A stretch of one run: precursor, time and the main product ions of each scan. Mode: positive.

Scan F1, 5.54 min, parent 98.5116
87.0035	100
87.9952	17
95.0319	23
96.0111	42
97.0090	24

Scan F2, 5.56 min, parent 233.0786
84.9613	15
94.0756	22
98.9711	5
98.9880	9
105.0334	49
107.0178	21
113.9648	22
117.9839	14
134.9623	8
145.0137	14
155.0075	22
157.0039	10
157.0184	14
160.9874	20
161.1250	12
163.0799	12
168.9533	8
177.0217	14
178.9970	9
184.0085	18
189.0391	9
189.0635	14
197.0147	16
199.0045	14
201.8669	12
201.9255	11
208.1734	5
212.1583	13
217.1143	12
218.0658	31
219.1320	12
221.1393	9
233.0806	100

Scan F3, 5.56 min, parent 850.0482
154.9938	3
164.9610	10
179.0013	10
183.9518	4
212.9119	8
227.9210	9
228.9123	8
248.9483	4
256.9646	4
293.9240	4
297.9373	4
311.1514	4
312.1923	3
313.0957	5
317.9381	3
328.9676	6
359.9386	4
360.9426	4
386.1193	5
395.8575	4
429.9473	3
431.9370	4
472.4338	4
501.0235	4
543.9520	4
544.9521	3
563.9692	4
675.9869	11
760.8729	4
808.0003	100
808.9357	5
809.0147	7
810.0115	4
815.4717	3
831.0473	4
850.0497	12

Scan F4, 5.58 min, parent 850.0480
123.0504	6
153.9501	5
163.0812	6
175.9864	4
176.9947	8
227.9235	8
228.9153	6
229.0860	5
238.0597	6
245.9340	20
246.9221	17
247.9291	4
248.9134	6
279.1637	4
305.9267	6
317.9468	5
324.9413	5
336.8618	4
343.2542	6
359.8535	4
359.9426	5
371.0089	5
485.2300	4
517.7599	4
535.2993	4
579.1900	4
625.7691	4
655.9882	7
675.9727	14
708.2169	4
733.1194	5
807.8275	4
808.0018	100
808.9999	12
817.2632	5
850.0570	9

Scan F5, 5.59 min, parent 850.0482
111.1046	4
126.0153	5
145.0157	4
153.9871	4
154.9937	7
166.9510	4
175.9773	5
203.9754	4
211.9047	4
227.9268	7
232.9330	9
236.9626	5
245.9366	6
248.9214	13
250.9167	6
288.9561	5
300.8101	5
319.9438	8
364.8850	6
411.9427	7
508.9843	5
513.9267	4
523.9401	7
532.7516	7
563.9822	5
592.9534	5
656.9606	6
675.9918	13
693.9924	5
781.9531	5
790.8084	4
807.8624	5
808.0035	100
808.1228	4
809.0026	26
850.0543	13

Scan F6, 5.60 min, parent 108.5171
77.9560	12
77.9986	27
86.0095	35
87.0057	100
90.9721	14
93.9545	14
94.0088	10
96.0079	53
97.0056	11
105.0119	26
105.0932	5

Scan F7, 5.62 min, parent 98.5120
79.0007	14
87.0053	100
89.9825	16
94.0267	17
96.0110	28
97.0094	28

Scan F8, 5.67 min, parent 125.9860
84.9584	100
87.0058	12
100.9929	11
102.9909	14
109.0669	14

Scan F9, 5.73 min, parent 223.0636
85.0655	37
85.9681	40
87.9340	27
97.9949	32
105.0325	49
117.0681	28
168.9778	25
169.0434	47
171.0374	54
179.0762	42
179.9655	37
190.9949	46
194.0011	65
200.9672	59
205.0927	38
205.1638	16
206.9998	23
207.0337	81
209.0195	100
211.0058	36
215.0185	40
218.9798	42
223.0647	51

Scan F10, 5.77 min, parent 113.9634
81.9957	15
90.9441	27
99.9471	10
108.0136	23
110.0134	18
113.9621	100

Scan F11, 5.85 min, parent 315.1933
77.0372	2
105.0336	24
109.0475	2
128.0600	3
149.0096	4
149.0585	100
150.0618	14
167.0414	2
175.0270	2
212.8462	2
216.0500	3
267.9500	2
296.0923	3
315.1959	38

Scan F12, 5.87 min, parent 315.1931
77.0388	6
105.0323	26
121.0653	3
134.0128	3
149.0594	100
150.0639	5
170.9967	2
203.1390	2
297.1079	3
313.1537	4
315.1926	37

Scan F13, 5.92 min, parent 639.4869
99.0768	4
103.0098	3
106.0488	3
116.9643	3
161.0101	5
177.0972	3
177.1154	8
184.9526	3
193.0834	3
195.1103	3
198.0748	4
219.0842	3
223.1000	3
233.1099	3
244.1494	3
292.2321	3
306.1765	3
313.2764	3
321.2091	55
322.0804	3
322.2139	9
333.2122	4
337.1080	36
337.2389	6
338.1030	6
339.2207	100
340.2213	20
357.2297	56
358.2323	14
359.2260	3
375.2400	15
376.2583	8
402.9069	3
608.3821	5
637.4719	4
639.4922	69

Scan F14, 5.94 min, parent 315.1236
85.1011	3
92.9022	2
104.0669	2
105.0164	4
105.0328	27
106.0257	3
109.0311	2
115.0799	4
124.1596	2
131.0872	3
145.0182	3
149.0596	100
150.0632	12
210.8647	2
213.1836	2
239.1044	3
262.1876	3
279.2310	3
287.1503	2
313.1613	2

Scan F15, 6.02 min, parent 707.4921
97.0600	1
115.9630	1
168.9456	1
171.0299	1
184.0739	2
184.9211	2
197.0127	1
218.8760	1
238.9875	1
288.1475	2
289.9345	1
322.9636	1
351.9897	1
365.1371	2
366.1340	1
374.2376	2
376.2044	1
395.0314	1
407.0641	1
417.7458	2
433.3759	1
447.1478	1
473.2003	1
485.3580	1
519.3315	1
533.3026	1
537.3381	1
569.1806	1
610.4802	1
616.1680	1
635.0025	1
644.5762	1
647.0168	1
649.1874	1
703.5602	1
707.4929	100

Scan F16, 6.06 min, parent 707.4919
124.9999	4
140.0560	2
151.0041	2
163.0324	3
177.0153	2
177.0896	2
184.0762	3
203.0774	2
226.1340	2
235.0558	2
239.0596	3
262.0826	2
281.1393	2
310.9621	2
338.9290	3
349.1773	4
349.8862	2
359.0081	2
363.2877	3
365.1349	8
385.2192	2
412.8897	3
419.2005	3
467.1435	2
468.9593	2
525.3353	3
565.0106	2
576.0454	2
581.8550	2
586.9771	2
626.9210	2
628.7482	2
635.4381	2
658.2092	2
705.4805	3
707.4882	100

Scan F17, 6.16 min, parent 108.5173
78.9968	12
79.9374	7
86.0073	13
86.9055	14
87.0029	100
90.9486	14
95.0095	18
96.0103	53
97.0156	14
98.0065	16
105.9749	11

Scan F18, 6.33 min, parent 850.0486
129.9382	3
171.9943	3
182.9689	4
185.9505	4
212.9166	6
216.9564	4
227.9250	8
229.9222	5
233.0773	4
233.9815	4
245.9350	12
248.1678	4
249.9146	4
276.9788	5
277.1830	5
295.9326	5
297.9400	6
317.9384	5
320.9376	4
344.8181	4
366.9671	4
460.9825	4
463.7433	4
471.9599	5
523.9601	3
543.9688	9
618.9037	5
640.9278	4
675.9744	21
679.0015	3
684.6478	3
796.5626	5
807.7531	4
807.9976	100
809.0044	23
850.0457	12

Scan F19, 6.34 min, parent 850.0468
121.1009	4
129.9411	3
165.0679	4
175.9909	3
210.9189	3
212.9198	5
223.9376	4
227.9252	6
228.9086	8
236.9601	5
243.9477	4
245.9353	15
299.0267	4
299.9273	6
317.9371	5
319.9346	9
337.1068	4
338.1165	6
359.9542	4
370.0009	3
431.9357	4
437.2245	4
451.9598	7
543.9642	6
574.0022	3
583.9785	4
586.7384	4
632.7009	3
655.9823	8
659.9609	4
675.9915	19
677.9648	3
807.8683	4
808.0059	100
809.0043	24
850.0501	7

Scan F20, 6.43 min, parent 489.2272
77.0379	4
83.0493	3
91.0499	3
105.0334	2
105.0694	100
106.0734	11
107.0789	2
119.0289	2
119.0504	11
119.0848	3
121.0666	6
121.1043	2
129.0554	3
133.0831	3
143.0034	3
163.0716	3
163.0932	2
179.0013	3
183.1188	2
189.0907	2
215.0234	2
222.0878	3
232.9911	3
249.1133	16
269.9894	2
323.1139	3
323.1531	2
333.1985	2
391.2532	2
416.0339	2
431.1858	2
470.3174	2
487.3335	4
487.3717	14

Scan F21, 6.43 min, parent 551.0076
95.0089	14
102.9734	21
105.0670	12
107.9818	10
115.9646	100
117.9577	20
121.0665	18
133.9742	21
170.9189	13
171.0694	12
208.9601	15
216.9608	10
229.9209	18
245.8842	12
245.9296	14
250.9021	20
260.9205	15
269.0674	10
288.9679	12
291.9421	12
299.9286	15
309.9811	11
337.1014	17
339.9438	13
341.9422	13
370.9768	10
417.0364	11
418.8951	16
437.0163	13
463.6855	12
471.9832	19
480.9912	14
521.1913	14
528.2314	10
536.9833	14
537.9911	11

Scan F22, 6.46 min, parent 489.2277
79.0529	5
81.0329	5
83.0444	4
93.0653	4
94.0726	4
103.0563	11
105.0475	4
105.0709	100
106.0722	19
107.0740	4
114.9517	4
119.0487	23
121.0693	5
129.0570	5
167.0375	5
170.0220	6
198.0654	4
239.0343	4
249.1134	10
267.0583	4
271.0931	9
283.1522	5
298.0820	4
307.1041	5
316.9983	4
355.7030	3
383.7369	4
385.9945	3
403.9000	5
407.1189	4
440.2341	7
445.3687	4
469.3502	4
486.8123	6
487.2274	4
487.3627	40

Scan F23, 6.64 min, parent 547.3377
115.9616	4
147.1149	2
165.0703	7
183.0820	6
229.9164	2
245.0443	2
263.0453	71
264.0496	12
319.1107	73
320.1140	9
321.1142	4
333.8743	2
337.1181	5
375.1739	92
376.1757	18
431.2355	100
432.1624	2
432.2387	28
433.2314	2
487.2094	2
487.2990	81
488.3006	28
489.3038	3
509.2779	11
510.2529	2
510.2939	3
545.3943	2

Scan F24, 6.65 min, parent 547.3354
115.9651	3
155.0850	2
165.0664	8
178.0728	2
183.0789	11
263.0068	3
263.0468	100
264.0489	10
265.0527	3
319.1099	84
320.1127	17
321.1205	5
337.1230	2
375.1723	82
376.1780	15
377.1832	5
415.4628	2
431.2362	85
432.2383	27
433.2418	3
449.2488	3
453.2152	4
487.2970	77
488.3028	20
489.3208	5
498.4800	2
509.2734	9
510.2822	5

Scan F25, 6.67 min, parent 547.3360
115.9622	2
165.0683	10
263.0463	72
264.0498	10
319.1089	52
320.1147	12
321.1112	3
337.1092	3
375.1734	70
376.1762	18
393.1824	2
431.2345	100
432.2410	33
433.2445	3
449.2370	2
487.2986	93
488.3041	24
489.3065	6
509.2807	11
510.2795	2
545.3911	2

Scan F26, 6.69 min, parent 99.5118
79.9962	19
88.0033	70
88.0441	16
94.0276	12
97.0101	100

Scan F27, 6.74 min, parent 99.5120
78.0132	20
88.0030	17
96.9487	12
97.0084	100
97.0886	8

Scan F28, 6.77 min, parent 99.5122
78.9996	19
79.0169	11
88.0029	37
97.0092	100
97.9988	15

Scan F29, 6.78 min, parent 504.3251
80.9472	14
109.0269	11
112.0836	14
112.9895	9
125.0942	13
129.9922	9
139.1119	11
148.9762	11
150.9689	12
154.9635	11
165.0689	10
174.0247	12
186.9436	15
193.0701	11
231.1509	10
263.0432	74
270.0306	10
281.0596	11
319.1071	47
320.1147	17
337.1150	12
346.8462	10
372.2408	11
375.1732	68
376.1674	21
397.1640	15
411.1566	11
431.2409	85
432.2365	11
450.2578	13
453.2094	12
471.1686	15
487.3030	100
488.3011	33
501.3750	32
502.3636	15

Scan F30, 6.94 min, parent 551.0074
95.0113	58
101.9340	20
115.9634	60
117.9579	25
119.9569	25
165.0661	16
165.1678	17
229.9205	28
263.0423	34
338.1059	23
375.1663	35
376.1715	18
424.9884	17
431.2541	28
432.2461	82
452.9574	18
471.9860	30
475.4977	19
480.9860	59
481.9824	28
487.2961	35
488.2888	47
489.3050	37
498.4664	16
507.8876	17
509.2779	100
510.2725	16
527.9896	41
528.9822	17
529.4893	17
536.9830	37
537.5070	22
538.0017	42
538.5049	16
538.9985	28
549.3547	16

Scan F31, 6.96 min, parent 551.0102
95.0089	42
115.9633	100
117.9589	47
118.9581	21
131.0811	20
149.1304	26
168.9463	19
178.9885	20
191.8010	19
221.1455	18
229.9221	47
245.9360	23
263.0445	27
355.0514	24
376.1832	27
377.1667	18
385.4615	34
424.9881	28
431.2281	19
433.1253	18
471.9751	21
472.9980	18
480.9867	29
481.9837	35
487.1806	20
488.3220	18
509.2794	34
509.6733	18
510.4828	22
527.9761	46
529.0050	20
537.0015	26
537.4927	41
537.9844	28
544.0012	22
545.9586	19

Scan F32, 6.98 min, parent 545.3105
107.0516	20
137.0980	14
147.0823	48
147.1146	11
148.0800	13
149.0582	31
163.1113	100
173.0938	11
219.1689	11
227.9341	16
229.9317	20
247.9257	11
263.0451	82
267.1172	83
285.1423	13
291.2910	12
293.8657	12
319.1065	64
320.1099	14
323.1894	95
337.1037	14
345.1979	12
375.1591	23
415.1781	16
431.2331	65
432.2373	24
449.3354	12
451.6786	13
471.2313	19
487.2986	65
488.3040	22
497.0781	13
507.4900	15
509.2688	13
528.2978	20
531.2841	11

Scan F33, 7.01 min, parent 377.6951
80.9481	21
95.0892	19
140.9678	17
147.0783	14
153.9883	14
189.0875	13
190.0269	13
192.9960	15
203.1420	48
209.0452	13
219.1735	17
235.0486	13
235.1395	13
235.9965	19
252.0381	15
255.1674	15
259.1664	21
260.0374	17
276.0270	14
278.0260	15
292.0641	25
299.0703	20
337.2083	14
346.1013	13
349.6711	99
350.1794	57
350.6680	100
351.1691	13
351.6749	19
352.1402	16
352.9594	13
357.1828	18
357.2592	25
366.1817	17
367.6873	19
370.1864	15

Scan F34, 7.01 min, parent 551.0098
76.9319	31
95.0100	100
115.9643	92
117.9434	21
117.9596	52
119.9571	29
125.0685	18
133.9722	40
170.1265	22
232.0349	19
235.1218	18
247.9312	43
247.9818	20
255.9816	20
263.0492	23
267.9054	22
286.9598	18
319.1116	36
375.1806	19
383.2142	22
431.2326	19
432.2302	30
433.9435	21
441.4727	40
447.0744	25
451.9762	25
471.9946	28
480.9897	24
481.9946	55
488.2989	69
509.2796	38
528.0113	18
528.9829	57
536.9901	54
537.4988	37
537.9905	47

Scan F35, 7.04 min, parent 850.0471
151.0054	5
154.9527	4
173.9924	7
178.9148	4
184.9651	4
185.9498	6
190.9578	4
200.9686	4
207.1391	4
212.9137	6
228.9119	4
230.9285	7
235.1332	4
236.9590	5
258.9721	4
300.9713	4
301.9220	4
316.1905	5
337.1014	4
405.2620	4
443.3053	4
460.9851	5
488.0119	4
523.9526	13
563.9553	8
590.6389	4
640.7719	5
640.9191	4
655.9616	4
675.9747	15
693.9831	4
695.0081	6
808.0007	100
809.0204	10
820.9955	5
850.0375	6

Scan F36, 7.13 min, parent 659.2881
135.0636	1
139.0073	2
142.9618	2
163.0156	2
163.1112	3
168.1030	2
181.1917	1
182.0303	1
186.1244	2
197.0789	1
210.9555	1
228.0262	1
231.7885	1
233.1403	1
291.1184	1
295.0755	1
298.2605	1
307.0785	1
318.1575	1
329.1349	2
339.2920	1
349.0495	1
350.7973	2
373.1996	1
391.1750	4
392.1646	1
434.1767	2
485.0285	2
527.5922	1
550.7357	1
587.4695	1
638.3170	1
642.4521	2
657.4610	1
657.5134	1
659.2887	100

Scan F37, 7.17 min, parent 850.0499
125.9898	4
133.9978	5
139.9871	5
140.0651	5
149.9628	4
165.9403	5
166.9532	5
175.9878	5
180.0042	7
200.9592	5
228.9147	4
232.9152	5
236.9623	7
245.9331	16
246.9184	7
247.9308	5
248.9098	7
326.9535	7
337.1091	10
349.0064	6
359.2818	5
395.1730	5
398.8146	4
406.9749	4
473.8968	6
514.3956	5
543.9545	5
555.1158	5
564.9888	5
583.9688	6
655.9731	11
659.8369	4
675.9854	13
693.9846	5
808.0029	100
809.0057	26

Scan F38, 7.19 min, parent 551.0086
95.0146	16
115.9636	100
117.9604	39
127.0341	19
131.0720	17
166.9423	14
212.9489	16
228.9019	16
229.9142	14
231.7832	15
247.9354	34
250.8586	25
263.0460	14
265.0203	14
285.0005	14
298.3398	15
335.8989	17
338.1116	14
394.4759	16
416.2269	16
416.7792	17
431.2300	19
433.9529	14
441.5115	14
484.7006	20
508.4867	22
509.2802	26
514.9969	17
526.5118	14
527.9792	15
529.0198	14
535.5186	15
536.9969	81
537.4990	16
538.9965	21
549.2094	14

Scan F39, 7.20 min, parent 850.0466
129.9467	4
175.9911	6
176.0603	4
193.9988	4
203.0385	4
225.9285	6
229.9191	6
234.9574	4
236.9632	6
243.9338	7
244.9280	7
245.9357	25
248.9170	6
254.9215	4
254.9671	4
270.1830	4
319.9421	8
320.9185	5
327.7521	5
337.1641	4
337.9553	4
436.6699	4
451.9534	4
452.9907	4
495.3112	5
500.2599	4
501.2280	5
563.9722	10
585.9717	4
635.9647	4
675.9748	12
693.9963	8
808.0014	100
809.0048	27
810.0076	7
850.0430	18

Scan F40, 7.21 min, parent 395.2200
83.0859	18
98.0568	10
109.1053	11
116.9712	19
118.9681	23
119.9824	12
121.1028	20
129.0668	15
131.0013	20
143.0017	29
154.9996	19
156.9840	15
167.0368	26
169.0261	10
171.0008	14
174.9947	30
177.0031	16
189.0039	21
190.9973	16
191.0194	20
221.0793	12
241.0947	11
243.0981	16
264.9296	11
289.1205	11
310.8208	14
314.1751	13
331.1779	39
333.1737	15
349.1517	13
349.1916	42
350.1837	16
351.1892	15
353.2994	12
367.2006	100
369.1667	16

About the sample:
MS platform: maXis
Run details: run type: blank
Dataset: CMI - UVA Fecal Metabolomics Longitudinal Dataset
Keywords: CMI, GNPS, Fecal, Metabolomics
